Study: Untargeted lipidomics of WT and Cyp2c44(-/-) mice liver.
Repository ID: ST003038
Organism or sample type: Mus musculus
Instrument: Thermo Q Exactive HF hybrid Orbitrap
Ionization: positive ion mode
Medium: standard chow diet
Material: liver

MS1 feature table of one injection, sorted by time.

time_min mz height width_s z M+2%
0.03 214.0892 5.0e7 35 1 -
0.17 298.2737 4.5e7 35 1 -
0.47 300.2893 2.0e7 31 1 2
0.47 263.2367 1.5e7 35 1 -
0.49 255.2316 1.6e7 33 1 2
0.50 257.2472 3.2e7 27 1 -
0.53 283.2627 5.3e7 31 1 2
0.53 281.2472 4.8e7 33 1 1
1.32 226.9514 1.3e8 8 1 1
1.32 362.9261 5.2e7 8 1 2
1.32 430.9132 4.8e7 8 1 3
1.32 294.9389 3.5e7 8 1 2
1.32 498.9005 3.3e7 8 1 3
1.32 566.8885 2.5e7 8 1 4
1.32 265.1117 1.9e7 8 1 4
1.32 634.8768 1.8e7 7 1 4
1.32 702.8644 1.4e7 7 1 4
1.34 242.9254 1.8e7 8 1 7
1.48 290.1598 2.1e7 12 1 -
1.49 272.1492 2.3e7 8 1 -
1.49 260.1493 2.2e7 11 1 -
1.50 274.1648 4.7e7 8 1 -
1.50 336.2016 2.3e7 9 1 -
1.50 332.1703 1.8e7 10 1 -
1.51 262.1649 1.9e7 10 1 -
1.51 332.2066 1.6e7 15 1 -
1.51 533.3249 1.2e7 6 1 -
1.53 302.1598 1.4e7 11 1 -
1.54 244.1544 1.9e7 9 1 -
1.56 318.1911 5.4e7 8 1 2
1.58 374.2171 1.9e7 17 1 -
1.60 348.2015 2.7e7 10 1 -
1.60 316.1754 1.7e7 14 1 -
1.60 330.1910 1.2e7 14 1 -
1.63 320.2067 2.3e7 11 1 -
1.63 258.1700 1.5e7 7 1 -
1.64 392.2276 4.0e7 9 1 -
1.64 306.1910 1.2e7 15 1 -
1.65 288.1805 2.8e7 10 1 -
1.65 408.2225 1.6e7 10 1 -
1.68 246.1699 1.1e8 5 1 -
1.68 334.1859 9.1e7 6 1 2
1.68 229.1434 7.8e7 5 1 -
1.68 211.1327 4.5e7 5 1 -
1.68 364.2327 1.5e7 7 1 -
1.68 360.2379 1.2e7 20 1 -
1.70 360.2014 1.5e7 20 1 -
1.70 300.1805 1.4e7 7 1 -
1.74 302.1962 3.6e7 6 1 -
1.74 358.2222 1.4e7 15 1 -
1.75 304.1754 3.3e7 10 1 -
1.75 322.1860 1.9e7 6 1 -
1.78 376.2328 2.7e7 13 1 -
1.79 288.2169 1.9e7 5 1 -
1.79 271.1904 1.7e7 5 1 -
1.80 380.2277 5.1e7 6 1 3
1.85 274.2013 1.7e7 6 1 -
1.86 402.2483 1.3e7 32 1 -
1.87 318.1912 5.0e7 7 1 2
1.87 346.2223 1.9e7 9 1 -
1.89 420.2589 2.0e7 9 1 -
1.92 436.2538 1.3e7 14 1 -
1.93 255.1591 1.3e7 6 1 -
1.96 404.2065 5.8e7 4 1 -
1.96 387.1800 2.5e7 4 1 -
1.99 362.2173 4.7e7 13 - -
2.00 418.2432 2.2e7 29 1 -
2.03 452.2487 2.0e7 7 1 4
2.03 274.2741 1.7e7 3 - -
2.03 400.2692 1.6e7 4 1 -
2.07 255.1955 2.1e7 7 1 -
2.10 378.2121 6.3e7 7 1 3
2.43 378.2122 6.1e7 7 1 3
2.50 227.2006 1.4e7 8 1 -
2.56 362.2174 1.5e7 8 1 -
2.82 288.2898 1.2e7 16 1 -
3.04 297.2426 1.8e7 8 1 2
3.29 542.3238 2.6e7 8 1 6
3.38 294.2065 5.6e7 8 1 2
3.62 293.1749 1.6e7 7 1 2
3.70 267.1721 1.2e7 10 1 -
3.83 494.3238 1.3e7 7 1 5
3.86 269.2476 4.1e7 6 1 -
3.86 286.2741 1.8e7 7 1 -
3.92 295.2267 1.3e7 8 1 2
3.94 590.3209 2.3e7 9 1 7
3.94 353.2319 1.3e7 9 1 -
3.95 568.3394 1.0e9 7 1 7
3.95 1135.6710 4.5e7 6 1 23
4.08 1051.5786 2.7e7 5 1 21
4.09 526.2918 4.9e8 6 1 6
4.11 494.3232 5.9e7 6 1 5
4.13 1069.6241 1.5e7 5 1 23
4.15 544.3385 5.6e8 7 1 6
4.15 1087.6712 1.2e7 7 1 23
4.17 568.3392 3.6e8 5 1 7
4.17 1111.6710 1.3e7 4 1 24
4.24 1039.6726 3.4e7 5 1 19
4.24 452.2764 1.3e7 6 1 4
4.24 542.3204 1.2e7 7 1 -
4.26 520.3387 8.6e8 6 1 6
4.28 1045.6255 1.3e7 5 1 19
4.29 526.2912 1.8e8 6 1 6
4.29 502.2922 1.5e8 8 1 5
4.29 442.3521 1.9e7 11 1 4
4.29 295.2266 1.4e7 6 1 3
4.29 303.2317 1.2e7 19 1 3
4.31 448.3411 1.3e7 6 1 5
4.36 570.3553 6.6e7 5 1 7
4.38 544.3390 1.9e8 5 1 6
4.40 478.2923 8.1e7 6 1 4
4.40 424.3418 2.7e7 6 1 4
4.44 340.3209 1.9e7 11 1 3
4.44 339.2894 1.7e7 5 1 -
4.44 356.3159 1.5e7 6 1 -
4.50 502.2923 6.9e7 5 1 5
4.50 528.3070 2.0e7 6 1 5
4.52 520.3389 4.1e8 6 1 5
4.52 285.2211 2.3e7 5 1 2
4.52 542.3205 1.2e7 6 1 -
4.54 390.3363 1.2e7 6 1 5
4.58 482.3237 4.4e7 6 1 5
4.58 300.2898 3.6e7 10 1 2
4.59 570.3557 1.8e7 5 1 6
4.65 478.2925 5.7e7 5 1 4
4.67 366.3365 1.0e8 5 1 3
4.68 403.2324 1.4e7 4 1 -
4.70 546.3547 2.0e8 5 1 6
4.78 570.3559 2.7e7 6 1 6
4.83 508.3395 1.2e7 8 1 5
4.85 504.3085 2.0e7 6 1 5
4.94 546.3547 5.7e7 5 1 6
4.98 496.3391 3.6e8 6 1 5
5.07 400.3422 4.0e7 7 1 4
5.12 303.2320 2.0e7 5 1 2
5.14 454.2925 2.9e7 5 1 4
5.14 572.3711 1.4e7 4 1 -
5.16 311.2943 4.6e7 4 1 -
5.16 328.3209 2.9e7 4 1 -
5.18 529.3978 1.5e7 5 1 6
5.20 522.3543 4.7e8 5 1 5
5.21 1017.6879 3.2e7 5 1 18
5.25 496.3386 2.9e9 8 1 5
5.25 991.6723 3.5e8 5 1 17
5.25 426.3571 1.5e7 8 1 -
5.29 303.2315 3.6e7 5 1 3
5.29 342.3363 3.6e7 5 1 3
5.32 518.3204 4.8e7 4 1 4
5.34 580.3604 1.1e8 6 1 6
5.35 502.3150 8.4e7 4 1 6
5.35 480.3076 2.4e7 6 1 4
5.35 668.4137 2.4e7 5 1 9
5.35 485.2890 1.7e7 4 1 -
5.37 682.4297 1.2e7 5 1 7
5.40 454.2919 7.2e8 6 1 4
5.40 529.3977 1.7e8 5 1 6
5.40 907.5796 6.0e7 5 1 14
5.41 368.3518 1.2e8 5 1 3
5.41 975.6411 2.3e7 6 1 16
5.43 522.3544 7.7e8 6 1 5
5.43 594.3762 3.9e7 9 1 7
5.43 548.3696 3.0e7 4 1 6
5.43 1043.7038 1.9e7 4 1 18
5.43 303.2317 1.5e7 7 1 -
5.43 470.3833 1.3e7 10 1 -
5.45 544.3360 1.4e7 5 1 -
5.47 538.3128 2.4e7 7 1 5
5.48 606.3761 1.4e7 7 1 -
5.50 398.3627 2.0e7 4 1 -
5.50 381.3362 1.5e7 4 1 -
5.53 487.3514 1.3e7 5 1 6
5.55 708.4458 1.7e7 7 1 15
5.56 480.3080 4.6e8 6 1 5
5.56 959.6101 2.8e7 5 1 15
5.56 420.3105 2.3e7 4 1 -
5.56 425.2659 1.5e7 7 1 -
5.60 394.3677 1.5e7 5 1 -
5.63 480.3415 4.7e7 5 1 -
5.65 548.3707 4.1e7 5 1 6
5.68 510.3553 1.0e8 5 1 5
5.68 654.3335 4.5e7 4 1 8
5.73 532.3370 4.1e7 3 1 -
5.73 646.4092 2.5e7 5 1 10
5.73 351.2508 2.2e7 3 1 -
5.74 482.3603 3.2e8 3 1 5
5.74 504.3422 1.4e8 3 1 -
5.74 508.4469 1.7e7 5 1 8
5.76 401.2663 5.4e7 3 1 -
5.76 427.2820 2.4e7 3 1 -
5.76 506.3609 1.2e7 6 1 -
5.80 438.2977 8.8e7 4 1 4
5.80 377.2662 6.4e7 4 1 3
5.80 372.3109 1.8e7 5 1 -
5.80 355.2843 1.3e7 5 1 -
5.82 510.3549 3.6e8 5 1 5
5.82 601.3349 1.6e7 5 1 7
5.85 526.3135 1.3e7 4 1 -
5.86 532.3370 6.2e7 3 1 5
5.86 426.3577 3.7e7 4 1 -
5.88 530.3577 4.7e7 3 1 -
